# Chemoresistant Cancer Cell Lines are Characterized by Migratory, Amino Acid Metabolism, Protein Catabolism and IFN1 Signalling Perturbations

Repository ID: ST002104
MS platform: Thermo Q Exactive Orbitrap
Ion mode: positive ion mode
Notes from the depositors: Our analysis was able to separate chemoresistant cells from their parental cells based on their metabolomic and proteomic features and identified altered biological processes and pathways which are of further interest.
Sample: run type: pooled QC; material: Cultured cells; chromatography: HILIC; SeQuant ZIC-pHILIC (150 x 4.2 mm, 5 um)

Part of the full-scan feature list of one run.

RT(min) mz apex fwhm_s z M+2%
30.22 146.9737 1.3e6 6 - -
30.22 233.9389 1.2e6 15 - -
30.22 235.9322 8.5e5 8 - -
30.26 146.9587 1.7e6 7 - -
30.31 233.9241 1.2e6 15 - -
30.32 144.9610 4.5e6 11 - -
30.32 146.9998 2.5e6 14 - -
30.32 235.9514 9.0e5 7 - -
30.32 233.9524 8.6e5 7 - -
30.35 145.0048 4.3e6 5 - -
30.35 147.0037 1.9e6 7 - -
30.35 513.6751 8.6e5 50 - -
30.37 145.0273 2.4e6 50 - -
30.38 144.9666 3.4e6 9 - -
30.44 144.9570 1.5e6 11 - -
30.49 145.0047 5.2e6 19 - -
30.49 146.9607 2.6e6 12 - -
30.49 146.9737 9.9e5 10 - -
30.49 233.8754 9.6e5 19 - -
30.58 233.9392 1.2e6 15 - -
30.58 476.3296 8.6e5 9 - -
30.60 147.0033 2.4e6 14 - -
30.72 145.0005 4.4e6 9 - -
30.75 383.2174 9.7e5 48 - -
30.76 145.0076 1.7e6 5 - -
30.78 145.8683 8.4e5 5 - -
30.78 144.1045 8.3e5 10 - -
30.84 233.9393 1.1e6 21 - -
30.87 146.9994 2.4e6 7 - -
30.93 144.9663 3.1e6 26 - -
30.94 511.6778 1.0e6 19 - -
30.96 240.7939 8.1e5 84 - -
30.97 146.9350 9.9e5 35 - -
30.99 144.1027 1.3e6 13 - -
30.99 145.8692 1.1e6 9 - -
31.03 144.9665 2.2e6 9 - -
31.03 146.9640 9.3e5 11 - -
31.03 147.0255 9.1e5 27 - -
31.05 145.0300 1.8e6 35 - -
31.05 235.9377 1.1e6 16 - -
31.07 147.0027 1.8e6 8 - -
31.07 146.9611 1.6e6 9 - -
31.13 145.0043 3.8e6 9 - -
31.13 144.9561 1.6e6 7 - -
31.17 351.7518 8.8e5 45 - -
31.31 419.7730 1.0e6 71 - -
31.32 233.9393 1.0e6 5 - -
31.32 145.0091 7.9e5 5 - -
31.37 146.9602 1.5e6 10 - -
31.38 511.6776 8.3e5 18 - -
31.40 145.0047 2.5e6 9 - -
31.40 144.9665 2.4e6 15 - -
31.48 145.0020 4.7e6 7 - -
31.48 147.0010 2.0e6 6 - -
31.48 144.9587 1.1e6 6 - -
31.54 272.2335 8.3e5 22 - -
31.55 146.9961 1.6e6 37 - -
31.57 144.9626 4.1e6 18 - -
31.57 145.0045 3.6e6 6 - -
31.57 144.9565 1.2e6 8 - -
31.58 235.9378 9.2e5 7 - -
31.63 145.0305 1.6e6 24 - -
31.70 233.9391 1.0e6 11 - -
31.79 145.0013 3.2e6 4 - -
31.85 233.9390 8.9e5 10 - -
